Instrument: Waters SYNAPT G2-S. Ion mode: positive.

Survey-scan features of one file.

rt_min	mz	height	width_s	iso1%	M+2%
1.08	194.112	2.7e2	4	-	-
1.08	149.017	2.6e2	6	-	-
1.10	284.237	2.8e2	3	-	-
1.10	157.164	4.4e2	2	-	-
1.10	195.909	3.9e2	1	-	-
1.10	137.957	2.7e2	1	-	-
1.10	192.941	2.7e2	4	-	-
1.11	268.909	2.5e2	7	-	-
1.12	161.090	3.4e2	1	-	-
1.12	193.925	2.5e2	2	-	-
1.13	201.882	2.7e2	2	-	-
1.15	246.130	2.4e2	1	-	-
1.15	317.051	2.5e2	1	-	-
1.16	192.937	2.7e2	3	-	-
1.18	191.138	6.0e2	3	23	-
1.18	156.036	3.8e2	4	-	-
1.18	136.924	2.9e2	4	-	-
1.19	193.925	2.9e2	1	-	-
1.19	190.930	2.7e2	3	-	-
1.19	111.962	2.5e2	3	-	-
1.22	60.073	3.1e2	5	-	-
1.22	104.001	2.7e2	2	-	-
1.22	183.107	2.5e2	4	-	-
1.23	184.089	3.2e2	2	-	-
1.23	102.084	3.5e2	2	-	-
1.23	200.140	2.8e2	2	-	-
1.23	136.915	2.6e2	1	-	-
1.24	230.887	3.8e2	2	-	-
1.24	246.860	2.6e2	3	-	-
1.24	197.124	2.5e2	3	-	-
1.25	85.021	2.4e2	3	-	-
1.25	170.971	3.7e2	1	-	-
1.26	140.960	2.6e2	1	-	-
1.30	149.017	3.8e2	2	-	-
1.30	163.111	4.2e2	2	-	-
1.31	90.896	5.9e2	3	-	-
1.32	194.113	3.2e2	1	-	-
1.33	192.154	4.0e2	5	-	-
1.33	118.079	3.0e2	3	-	-
1.33	104.001	3.0e2	3	-	-
1.34	183.108	4.7e2	3	-	-
1.34	171.143	3.6e2	1	-	-
1.34	161.005	2.9e2	2	-	-
1.34	127.973	2.5e2	1	-	-
1.35	151.917	2.8e2	3	-	-
1.37	171.143	2.8e2	5	-	-
1.37	200.141	3.2e2	2	-	-
1.38	183.106	3.4e2	2	-	-
1.38	301.075	4.5e2	2	-	-
1.39	156.036	3.3e2	1	-	-
1.39	151.916	3.5e2	1	-	-
1.40	137.981	3.3e2	3	-	-
1.40	230.886	3.4e2	10	-	-
1.42	134.935	2.6e2	5	-	-
1.43	193.925	2.9e2	3	-	-
1.43	140.961	2.5e2	1	-	-
1.47	268.910	2.8e2	4	-	-
1.47	171.143	4.5e2	1	-	-
1.47	191.936	5.2e2	4	-	-
1.47	190.929	2.6e2	4	-	-
1.47	246.858	2.5e2	5	-	-
1.48	191.140	4.3e2	3	-	-
1.48	194.113	3.0e2	4	-	-
1.48	209.925	2.5e2	1	-	-
1.48	178.904	2.4e2	2	-	-
1.49	139.981	3.8e2	3	-	-
1.49	192.936	2.7e2	1	-	-
1.49	284.237	2.5e2	2	-	-
1.50	413.272	2.4e2	2	-	-
1.50	170.972	2.8e2	2	-	-
1.51	194.112	2.6e2	4	-	-
1.52	268.908	2.5e2	3	-	-
1.52	151.916	2.8e2	1	-	-
1.53	137.980	3.1e2	1	-	-
1.53	195.907	2.8e2	2	-	-
1.53	104.001	2.7e2	4	-	-
1.54	214.913	3.2e2	5	-	-
1.54	246.857	2.8e2	4	-	-
1.54	197.124	2.6e2	1	-	-
1.56	193.927	2.8e2	2	-	-
1.56	209.923	3.1e2	1	-	-
1.56	246.860	2.5e2	2	-	-
1.56	230.885	2.5e2	1	-	-
1.58	293.107	2.6e2	5	-	-
1.59	191.139	4.1e2	2	-	-
1.59	95.966	2.4e2	1	-	-
1.60	137.957	2.6e2	2	-	-
1.61	301.077	3.5e2	2	-	-
1.63	151.915	4.1e2	2	-	-
1.63	200.140	3.2e2	2	-	-
1.64	293.108	2.7e2	1	-	-
1.65	139.980	3.0e2	1	-	-
1.65	190.928	3.0e2	1	-	-
1.67	230.887	3.9e2	2	-	-
1.67	98.954	3.5e2	8	-	-
1.67	192.936	2.9e2	3	-	-
1.67	137.980	3.7e2	1	-	-
1.69	183.107	3.6e2	1	-	-
1.69	171.144	3.3e2	3	-	-
1.69	116.968	2.5e2	1	-	-
1.70	246.860	2.7e2	5	-	-
1.70	193.925	2.9e2	3	-	-
1.70	127.972	2.6e2	3	-	-
1.71	151.916	2.7e2	3	-	-
1.71	161.006	2.6e2	3	-	-
1.71	202.176	4.7e2	1	-	-
1.72	194.112	3.1e2	4	-	-
1.72	134.935	2.7e2	3	-	-
1.75	200.140	2.7e2	6	-	-
1.75	102.006	2.4e2	3	-	-
1.75	284.294	2.4e2	3	-	-
1.77	293.106	3.1e2	4	-	-
1.77	191.137	5.4e2	5	-	-
1.78	230.886	3.5e2	5	-	-
1.78	191.141	2.5e2	1	-	-
1.78	156.036	3.0e2	5	-	-
1.81	151.916	3.1e2	1	-	-
1.81	182.956	2.5e2	1	-	-
1.82	246.859	2.7e2	2	-	-
1.83	293.111	2.7e2	1	-	-
1.83	84.952	4.0e2	2	-	-
1.84	190.929	2.5e2	2	-	-
1.85	183.109	2.6e2	2	-	-
1.86	181.102	2.4e2	2	-	-
1.86	156.037	2.5e2	5	-	-
1.86	301.075	4.0e2	3	-	-
1.87	136.924	2.6e2	5	-	-
1.87	199.176	3.3e2	1	-	-
1.89	200.141	3.2e2	2	-	-
1.89	131.923	2.4e2	1	-	-
1.89	191.937	2.9e2	2	-	-
1.90	104.002	3.5e2	2	-	-
1.91	230.888	4.4e2	2	-	-
1.92	98.954	3.4e2	2	-	-
1.92	151.916	3.2e2	1	-	-
1.93	268.909	2.5e2	1	-	-
1.93	137.981	3.6e2	2	-	-
1.94	134.935	2.4e2	2	-	-
1.94	139.981	3.0e2	1	-	-
1.94	194.113	3.2e2	2	-	-
1.94	156.036	3.0e2	5	-	-
1.95	151.915	3.0e2	1	-	-
1.95	201.883	2.4e2	3	-	-
1.95	193.925	2.5e2	1	-	-
1.96	184.988	2.4e2	1	-	-
1.97	241.881	2.8e2	2	-	-
1.97	171.143	3.2e2	8	-	-
1.98	114.958	2.7e2	1	-	-
1.98	136.925	3.3e2	3	-	-
1.98	154.975	2.8e2	1	-	-
1.98	98.954	3.3e2	2	-	-
1.99	230.887	4.2e2	2	-	-
1.99	192.154	3.4e2	1	-	-
1.99	149.016	3.6e2	2	-	-
1.99	84.953	2.7e2	1	-	-
2.01	137.980	3.7e2	3	-	-
2.01	191.937	3.6e2	2	-	-
2.04	191.137	5.8e2	5	-	-
2.04	246.859	2.7e2	4	-	-
2.06	137.957	3.2e2	2	-	-
2.06	156.035	3.0e2	1	-	-
2.06	100.949	2.6e2	1	-	-
2.08	200.142	2.5e2	3	-	-
2.08	84.953	2.4e2	2	-	-
2.09	151.915	3.0e2	2	-	-
2.11	230.886	4.1e2	3	-	-
2.11	429.245	2.4e2	1	-	-
2.11	171.143	4.1e2	8	-	-
2.11	184.881	2.5e2	1	-	-
2.13	195.907	3.4e2	4	-	-
2.14	192.154	3.4e2	4	-	-
2.14	161.006	2.4e2	4	-	-
2.15	170.970	2.6e2	3	-	-
2.16	194.112	2.6e2	1	-	-
2.16	183.107	3.2e2	4	-	-
2.16	293.107	2.5e2	2	-	-
2.17	191.137	5.2e2	1	-	-
2.17	268.908	2.5e2	3	-	-
2.18	199.175	2.4e2	2	-	-
2.18	116.925	2.5e2	1	-	-
2.18	193.925	2.4e2	1	-	-
2.19	136.924	3.3e2	2	-	-
2.20	98.954	3.4e2	4	-	-
2.21	102.005	2.3e2	2	-	-
2.22	214.914	3.9e2	2	-	-
2.23	134.935	2.4e2	2	-	-
2.25	197.124	2.4e2	2	-	-
2.27	195.907	3.1e2	3	-	-
2.27	193.925	2.5e2	2	-	-
2.29	136.926	3.1e2	4	-	-
2.29	177.121	2.5e2	4	-	-
2.29	214.911	2.5e2	1	-	-
2.33	293.106	2.7e2	3	-	-
2.34	104.002	2.4e2	6	-	-
2.34	137.981	2.4e2	1	-	-
2.35	214.913	3.9e2	2	-	-
2.35	134.935	3.0e2	2	-	-
2.37	200.141	3.8e2	1	-	-
2.37	84.952	3.9e2	3	-	-
2.39	170.972	3.5e2	3	-	-
2.39	191.137	6.0e2	2	20	-
2.39	284.235	3.2e2	2	25	-
2.40	116.925	2.5e2	4	-	-
2.40	98.954	3.8e2	2	-	-
2.41	136.924	2.7e2	2	-	-
2.42	156.036	3.2e2	2	-	-
2.42	154.976	2.5e2	1	-	-
2.42	301.074	4.0e2	2	-	-
2.44	219.053	2.5e2	1	-	-
2.44	230.886	4.1e2	5	-	-
2.44	104.001	3.4e2	2	-	-
2.44	136.924	3.4e2	1	-	-
2.46	214.913	4.0e2	4	-	-
2.46	171.143	3.7e2	2	-	-
2.46	140.960	3.1e2	2	-	-
2.46	173.072	2.6e2	2	-	-
2.46	200.140	3.3e2	3	-	-
2.46	183.107	2.5e2	1	-	-
2.46	193.924	2.4e2	2	-	-
2.50	161.091	2.7e2	1	-	-
2.51	170.971	3.6e2	1	-	-
2.51	193.925	2.4e2	4	-	-
2.52	171.145	2.6e2	1	-	-
2.53	131.076	2.4e2	2	-	-
2.54	191.136	3.4e2	2	-	-
2.54	104.002	2.5e2	1	-	-
2.55	195.907	2.4e2	9	-	-
2.56	156.036	3.2e2	3	-	-
2.57	84.952	4.8e2	1	-	-
2.57	171.143	4.5e2	1	-	-
2.58	214.912	3.5e2	1	-	-
2.59	140.961	3.2e2	4	-	-
2.62	284.237	2.9e2	2	-	-
2.62	191.137	5.7e2	3	-	-
2.63	293.108	2.4e2	3	-	-
2.63	98.954	3.8e2	4	-	-
2.64	230.884	2.5e2	1	-	-
2.65	413.271	2.5e2	1	-	-
2.65	200.141	2.4e2	1	-	-
2.66	100.950	2.4e2	3	-	-
2.66	136.925	3.1e2	2	-	-
2.66	151.915	2.4e2	4	-	-
2.66	156.035	2.9e2	3	-	-
2.66	139.981	2.7e2	2	-	-
2.67	301.074	3.6e2	10	-	-
2.68	134.935	2.9e2	2	-	-
2.68	317.051	2.4e2	1	-	-
2.69	183.106	3.0e2	2	-	-
2.69	246.859	3.2e2	1	-	-
2.70	173.072	3.1e2	1	-	-
2.72	191.139	5.9e2	1	-	-
2.72	161.090	2.8e2	1	-	-
2.74	192.154	3.2e2	2	-	-
2.74	149.017	2.8e2	4	-	-
2.74	230.884	2.7e2	2	-	-
2.74	197.125	2.9e2	2	-	-
2.75	183.107	3.2e2	3	-	-
2.75	195.907	2.8e2	1	-	-
2.76	161.006	2.4e2	1	-	-
2.77	284.293	3.0e2	1	-	-
2.77	191.936	5.2e2	2	-	-
2.77	156.036	2.8e2	1	-	-
2.79	183.108	3.5e2	2	-	-
2.80	96.954	5.1e2	5	-	-
2.81	301.077	2.8e2	2	-	-
2.81	170.973	3.9e2	2	-	-
2.82	98.954	3.7e2	3	-	-
2.83	191.138	6.2e2	1	-	-
2.83	192.154	2.5e2	2	-	-
2.84	284.235	3.2e2	2	-	-
2.84	197.123	2.9e2	1	-	-
2.86	156.037	2.5e2	3	-	-
2.86	200.139	2.4e2	1	-	-
2.87	192.156	2.7e2	4	-	-
2.87	183.106	2.7e2	3	-	-
2.87	284.235	2.4e2	4	-	-
2.88	139.981	2.4e2	4	-	-
2.91	84.952	5.4e2	3	-	-
2.91	230.887	4.3e2	4	-	-
2.91	140.995	2.4e2	2	-	-
2.91	191.936	3.6e2	3	-	-
2.93	191.938	3.1e2	1	-	-
2.93	156.036	3.0e2	4	-	-
2.94	171.143	4.4e2	2	-	-
2.95	219.053	2.5e2	1	-	-
2.95	293.108	2.5e2	1	-	-
2.97	193.925	2.7e2	2	-	-
2.97	137.957	2.8e2	3	-	-
2.97	281.099	2.5e2	1	-	-
2.97	171.145	2.4e2	4	-	-
3.00	200.140	3.1e2	1	-	-
3.00	139.980	2.7e2	2	-	-
3.01	317.048	2.4e2	2	-	-
3.01	140.996	2.5e2	1	-	-
3.02	149.018	2.6e2	3	-	-
3.03	193.924	3.5e2	1	-	-
3.03	200.140	2.8e2	1	-	-
3.04	194.113	3.5e2	1	-	-
3.05	170.971	4.0e2	1	-	-
3.05	154.976	2.4e2	2	-	-
3.05	134.935	3.1e2	3	-	-
3.05	173.074	2.6e2	1	-	-
3.06	183.107	3.7e2	1	-	-
3.07	183.109	2.4e2	1	-	-
3.08	114.960	2.4e2	1	-	-
3.10	149.016	2.5e2	2	-	-
3.11	179.058	2.4e2	1	-	-
3.11	140.960	3.3e2	1	-	-
3.11	136.924	2.7e2	1	-	-
3.12	183.106	3.0e2	1	-	-
3.12	84.952	5.2e2	7	-	-
3.13	214.912	3.1e2	1	-	-
3.13	200.140	2.8e2	2	-	-
3.13	163.033	2.3e2	3	-	-
3.14	197.123	2.6e2	2	-	-
3.15	230.886	4.1e2	11	-	-
3.16	171.143	3.7e2	5	-	-
3.16	161.091	3.6e2	3	-	-
3.19	131.923	3.2e2	3	-	-
3.19	194.114	3.1e2	3	-	-
3.19	192.155	2.8e2	4	-	-
3.19	139.982	2.4e2	5	-	-
3.19	284.236	2.4e2	4	-	-
3.21	214.914	3.4e2	2	-	-
3.22	183.108	3.1e2	7	-	-
3.22	137.958	2.5e2	3	-	-
3.22	134.935	3.7e2	1	-	-
3.22	193.924	2.6e2	2	-	-
3.22	163.032	2.5e2	1	-	-
3.22	194.116	2.4e2	2	-	-
3.23	197.122	2.4e2	1	-	-
3.24	98.954	4.2e2	3	-	-
3.24	96.953	4.1e2	12	-	-
3.24	194.112	3.3e2	6	-	-
3.24	139.981	3.0e2	2	-	-
3.27	183.106	2.8e2	2	-	-
3.28	230.886	3.8e2	3	-	-
3.29	171.144	3.5e2	3	-	-
3.29	193.925	2.4e2	1	-	-
3.31	195.907	2.8e2	1	-	-
3.31	140.961	2.8e2	2	-	-
3.31	149.017	2.6e2	3	-	-
3.32	156.036	3.2e2	2	-	-
3.32	170.091	2.4e2	2	-	-
3.32	193.926	2.7e2	1	-	-
3.32	197.124	2.4e2	1	-	-
3.32	98.954	3.2e2	4	-	-
3.33	194.112	3.8e2	3	-	-
3.33	170.971	3.3e2	1	-	-
3.34	230.884	3.5e2	1	-	-
3.34	214.914	3.1e2	5	-	-
3.34	183.108	2.8e2	2	-	-
3.35	301.075	3.7e2	3	-	-
3.36	230.887	3.6e2	2	-	-
3.37	191.936	4.6e2	4	-	-
3.37	200.140	2.6e2	1	-	-
3.37	173.074	2.4e2	1	-	-
3.38	134.936	3.2e2	1	-	-
3.38	429.246	2.6e2	1	-	-
3.38	118.079	2.7e2	1	-	-
3.39	136.925	2.7e2	6	-	-
3.40	192.153	2.4e2	4	-	-
3.41	170.972	3.6e2	2	-	-
3.41	137.981	3.1e2	1	-	-
3.41	413.270	2.9e2	1	-	-
3.43	246.859	2.4e2	2	-	-
3.43	183.106	2.8e2	3	-	-
3.44	214.913	4.0e2	3	-	-
3.48	200.141	2.8e2	5	-	-
3.48	105.026	2.4e2	4	-	-
3.49	84.952	4.0e2	3	-	-
3.49	199.175	2.9e2	4	-	-
3.50	137.957	2.4e2	2	-	-
3.51	170.972	3.5e2	1	-	-
3.51	192.154	2.4e2	1	-	-
3.51	171.143	4.4e2	1	-	-
3.51	293.109	2.4e2	6	-	-
3.52	214.910	3.0e2	1	-	-
3.52	156.036	3.3e2	3	-	-
3.53	98.954	3.5e2	2	-	-
3.54	214.914	3.6e2	2	-	-
3.55	201.882	2.5e2	3	-	-
3.55	194.112	4.5e2	3	-	-
3.55	200.140	2.4e2	4	-	-
3.56	134.935	2.6e2	2	-	-
3.57	301.074	4.0e2	2	-	-
3.58	192.154	3.6e2	1	-	-
3.58	96.953	4.7e2	3	-	-
3.58	183.108	3.1e2	5	-	-
3.58	156.035	3.1e2	4	-	-
3.58	214.913	3.6e2	6	-	-
3.59	246.858	2.4e2	1	-	-
3.61	191.935	4.5e2	5	-	-
3.62	230.888	2.9e2	2	-	-
3.62	149.017	2.5e2	3	-	-
3.62	214.915	3.7e2	1	-	-
3.62	200.138	3.0e2	1	-	-
3.63	84.952	3.3e2	3	-	-
3.63	139.981	2.7e2	2	-	-
3.64	284.293	2.5e2	1	-	-
